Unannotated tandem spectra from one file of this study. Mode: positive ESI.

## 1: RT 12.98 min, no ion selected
{"peaks": [[282.6, 799], [278.6, 799], [261.7, 400], [251.7, 599], [232.2, 400], [214.3, 599], [211.1, 999], [195.8, 599], [189.2, 599], [187.0, 400]]}

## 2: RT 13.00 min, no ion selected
{"peaks": [[273.2, 428], [262.3, 428], [257.0, 428], [252.1, 428], [230.1, 999], [219.2, 571], [212.6, 428], [208.3, 428], [207.9, 571], [202.4, 285]]}

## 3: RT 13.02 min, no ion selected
{"peaks": [[262.1, 999], [231.5, 749], [219.4, 500], [219.2, 500], [216.8, 500], [209.1, 500], [208.0, 500], [190.8, 500], [188.2, 500], [186.3, 500]]}

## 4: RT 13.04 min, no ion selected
{"peaks": [[393.6, 749], [383.9, 749], [274.0, 500], [252.5, 500], [212.0, 500], [209.1, 749], [208.1, 749], [191.3, 500], [186.2, 999], [185.4, 500]]}

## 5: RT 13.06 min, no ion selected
{"peaks": [[382.5, 599], [327.4, 599], [267.4, 799], [266.1, 599], [228.4, 999], [228.1, 599], [208.0, 799], [202.1, 400], [194.3, 400], [186.0, 400]]}

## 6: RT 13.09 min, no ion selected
{"peaks": [[371.3, 333], [249.3, 333], [234.2, 222], [212.8, 333], [208.3, 999], [208.1, 333], [207.9, 555], [196.3, 222], [189.1, 222], [187.1, 222]]}

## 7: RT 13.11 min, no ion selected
{"peaks": [[338.5, 999], [273.3, 999], [229.3, 999], [213.2, 999], [211.0, 999], [205.1, 999], [203.6, 999], [192.3, 666], [189.2, 666], [187.8, 999]]}

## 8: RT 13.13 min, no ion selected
{"peaks": [[338.3, 999], [325.1, 599], [297.3, 599], [257.8, 599], [228.0, 599], [213.0, 599], [211.3, 799], [190.8, 400], [189.3, 400], [187.9, 400]]}

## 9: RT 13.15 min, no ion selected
{"peaks": [[244.3, 333], [229.4, 333], [227.9, 333], [226.7, 333], [213.3, 999], [211.3, 333], [209.9, 333], [209.4, 500], [189.1, 333], [188.2, 333]]}

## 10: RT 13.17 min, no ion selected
{"peaks": [[343.0, 599], [314.2, 999], [218.1, 799], [213.1, 599], [211.5, 599], [196.1, 599], [194.0, 400], [191.3, 400], [189.5, 400], [185.2, 400]]}

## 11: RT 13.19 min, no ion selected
{"peaks": [[383.0, 599], [359.8, 599], [339.3, 999], [250.2, 599], [228.3, 799], [219.2, 799], [215.1, 799], [209.6, 599], [208.2, 799], [199.2, 400]]}

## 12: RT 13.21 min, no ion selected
{"peaks": [[403.1, 749], [280.6, 749], [208.2, 749], [202.1, 749], [199.0, 749], [194.7, 749], [188.4, 500], [187.2, 500], [186.0, 999], [185.3, 500]]}

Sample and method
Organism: Homo sapiens
Mass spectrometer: ABI Sciex 5500 QTrap
Preparation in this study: Cells washed with PBS, extracted with ice-cold 80% methanol, centrifuged twice at 18,000 g. HILIC (ZIC-HILIC) on ABI Sciex 5500 QTrap, precursor ion scan of m/z 85 fragment.
This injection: material: breast cancer cells; time: 24 h; strain: BT-474; medium: RPMI-1640 with 10% dialyzed FBS; method: HILIC, ZIC-HILIC, triple-quadrupole precursor ion scan m/z 85; dose: 1 nM
Dataset: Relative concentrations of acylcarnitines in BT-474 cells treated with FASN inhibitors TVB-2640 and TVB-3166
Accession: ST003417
